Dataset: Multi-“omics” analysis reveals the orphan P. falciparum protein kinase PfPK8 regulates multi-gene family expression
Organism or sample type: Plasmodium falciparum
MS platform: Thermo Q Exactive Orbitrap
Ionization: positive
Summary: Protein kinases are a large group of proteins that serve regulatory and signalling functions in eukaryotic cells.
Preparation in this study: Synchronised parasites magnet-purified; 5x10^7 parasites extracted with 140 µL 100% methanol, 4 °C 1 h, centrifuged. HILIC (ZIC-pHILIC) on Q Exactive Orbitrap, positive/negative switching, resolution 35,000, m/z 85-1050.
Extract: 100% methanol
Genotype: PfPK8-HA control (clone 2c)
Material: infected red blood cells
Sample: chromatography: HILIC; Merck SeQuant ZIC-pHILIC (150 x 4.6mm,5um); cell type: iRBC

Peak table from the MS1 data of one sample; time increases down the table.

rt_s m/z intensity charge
1603 162.899 1.2e5 -
1604 160.901 8.1e5 -
1604 260.857 1.4e5 -
1605 216.868 2.7e5 -
1605 360.814 1.2e5 -
1607 298.813 2.6e5 -
1607 622.727 1.5e5 -
1614 140.918 1.5e5 -
1615 576.700 3.9e5 -
1615 180.871 2.1e5 -
1615 176.863 1.8e5 -
1615 176.896 1.7e5 -
1615 176.869 1.5e5 -
1616 232.842 1.3e6 -
1616 138.919 8.2e5 -
1616 538.744 4.2e5 1
1616 738.658 3.2e5 -
1616 838.615 1.9e5 -
1616 876.569 1.8e5 -
1616 372.752 1.5e5 -
1617 338.832 8.8e5 1
1617 638.701 7.1e5 1
1617 250.051 7.1e5 -
1617 438.788 6.2e5 1
1617 234.840 4.0e5 -
1617 370.753 3.4e5 -
1617 452.699 2.6e5 -
1617 776.613 2.5e5 1
1617 238.876 2.4e5 -
1618 376.788 1.3e6 1
1618 96.928 8.4e5 -
1618 476.744 6.1e5 1
1618 676.657 4.2e5 1
1618 414.743 3.6e5 -
1618 740.655 1.9e5 -
1618 578.699 1.8e5 -
1618 878.567 1.7e5 1
1618 514.699 1.6e5 1
1619 416.741 1.5e5 -
1619 454.697 1.4e5 -
1619 840.612 1.3e5 -
1620 778.611 1.7e5 1
1620 176.892 1.6e5 -
1620 614.656 1.2e5 1
1622 425.204 1.1e5 -
1623 94.923 1.3e5 -
1624 221.042 1.9e5 -
1629 119.085 1.2e5 -
1640 282.840 1.2e5 -
1643 200.894 1.2e5 -
1646 233.042 1.5e5 -
1655 144.927 3.2e5 -
1655 123.040 1.4e5 -
1663 128.953 1.3e5 -
1667 166.050 2.3e5 -
1669 223.096 7.9e5 1
1669 150.027 1.1e5 -
1670 256.154 1.6e5 -
1671 183.065 8.7e5 1
1671 165.055 7.7e5 1
1671 294.206 6.2e5 1
1671 221.117 5.8e5 1
1671 333.146 4.5e5 1
1671 244.190 1.7e5 -
1671 238.144 1.7e5 -
1671 172.116 1.5e5 -
1671 209.069 1.3e5 -
1673 239.128 1.1e6 1
1673 161.096 8.8e5 1
1673 312.217 5.7e5 1
1673 179.107 5.6e5 -
1673 277.180 5.2e5 1
1673 203.107 4.3e5 1
1673 340.247 3.8e5 1
1673 104.071 3.2e5 -
1673 212.112 2.8e5 1
1673 243.195 1.9e5 -
1673 123.044 1.5e5 -
1673 295.190 1.5e5 1
1673 317.172 1.4e5 1
1674 415.245 1.7e5 1
1674 217.068 1.3e5 -
1675 251.164 3.9e5 -
1676 171.113 4.3e5 -
1676 334.751 2.8e5 1
1676 151.096 2.6e5 -
1676 183.086 1.7e5 -
1676 205.068 1.7e5 -
1676 239.139 1.6e5 1
1676 459.271 1.5e5 1
1676 88.076 1.1e5 -
1677 224.128 1.5e5 1
1677 348.749 1.3e5 -
1678 307.212 1.3e5 -
1682 447.835 3.9e5 2
1683 525.881 4.4e5 -
1683 213.099 4.2e5 -
1683 461.832 3.1e5 2
1683 382.780 2.4e5 2
1683 527.375 2.3e5 -
1683 284.222 2.2e5 -
1683 351.586 2.0e5 -
1683 135.102 1.5e5 -
1683 440.828 1.1e5 -
1684 426.640 3.1e5 3
1684 186.136 1.9e5 -
1684 133.072 1.7e5 -
1684 121.072 1.5e5 -
1685 413.292 5.5e5 2
1685 350.923 2.3e5 -
1685 195.138 1.5e5 -
1685 130.122 1.5e5 -
1686 214.090 3.7e5 -
1686 115.075 2.2e5 -
1686 410.336 1.9e5 -
1686 335.253 1.6e5 -
1687 133.086 2.4e5 -
1687 130.086 1.3e5 -
1688 412.796 9.8e5 -
1688 304.248 7.6e5 -
1688 214.180 2.3e5 -
1688 283.237 2.1e5 -
1688 216.159 2.0e5 -
1688 159.112 1.5e5 -
1688 342.258 1.2e5 -
1689 199.169 6.0e5 -
1689 288.253 4.0e5 -
1689 250.051 3.9e5 -
1689 188.128 2.9e5 -
1689 469.839 2.6e5 -
1689 123.080 2.5e5 -
1689 123.055 2.5e5 -
1689 244.191 2.1e5 -
1689 196.133 2.1e5 -
1689 227.128 2.1e5 -
1689 155.106 1.9e5 -
1690 114.091 5.8e5 -
1690 248.149 3.7e5 -
1690 102.091 3.6e5 -
1690 234.077 3.4e5 -
1690 212.164 3.0e5 -
1690 219.187 3.0e5 -
1690 177.055 2.7e5 -
1690 453.396 1.0e6 -
1690 526.374 9.9e5 -
1690 679.387 5.5e5 -
1690 227.152 5.0e5 -
1690 229.191 4.8e5 -
1690 454.282 4.7e5 -
1690 175.096 4.5e5 -
1690 349.766 4.5e5 -
1690 234.133 4.3e5 -
1690 318.191 3.5e5 -
1690 257.150 2.5e5 -
1690 111.117 2.5e5 -
1690 214.144 2.2e5 -
1690 143.070 1.4e5 -
1690 138.091 1.2e5 -
1691 243.206 6.9e5 -
1691 186.149 6.4e5 -
1691 230.175 5.2e5 -
1691 232.154 3.9e5 -
1691 354.283 3.2e5 -
1691 397.284 2.7e5 -
1691 299.234 1.5e5 -
1691 245.149 1.2e5 -
1692 172.133 4.1e5 -
1692 310.243 3.6e5 -
1692 286.257 3.3e5 -
1692 217.180 2.9e5 -
1692 316.285 2.8e5 -
1692 195.122 2.8e5 -
1692 324.229 1.8e5 -
1692 97.065 1.5e5 -
1692 228.160 1.1e5 -
1693 211.144 6.3e5 -
1693 394.313 5.2e5 -
1693 229.181 4.6e5 -
1693 171.102 3.6e5 -
1693 215.128 3.3e5 -
1693 428.336 3.3e5 -
1693 146.100 1.9e5 -
1693 281.222 1.9e5 -
1693 276.181 1.6e5 -
1693 141.091 1.4e5 -
1694 412.342 1.2e6 1
1694 384.311 8.8e5 -
1694 343.154 7.8e5 -
1694 217.107 6.5e5 -
1694 225.160 5.6e5 -
1694 378.212 5.5e5 -
1694 399.250 5.0e5 -
1694 224.164 4.3e5 -
1694 298.274 4.1e5 -
1694 199.152 4.1e5 -
1694 205.086 4.1e5 -
1694 362.217 3.8e5 -
1694 461.341 3.5e5 -
1694 288.181 1.5e5 -
1695 323.232 6.5e5 -
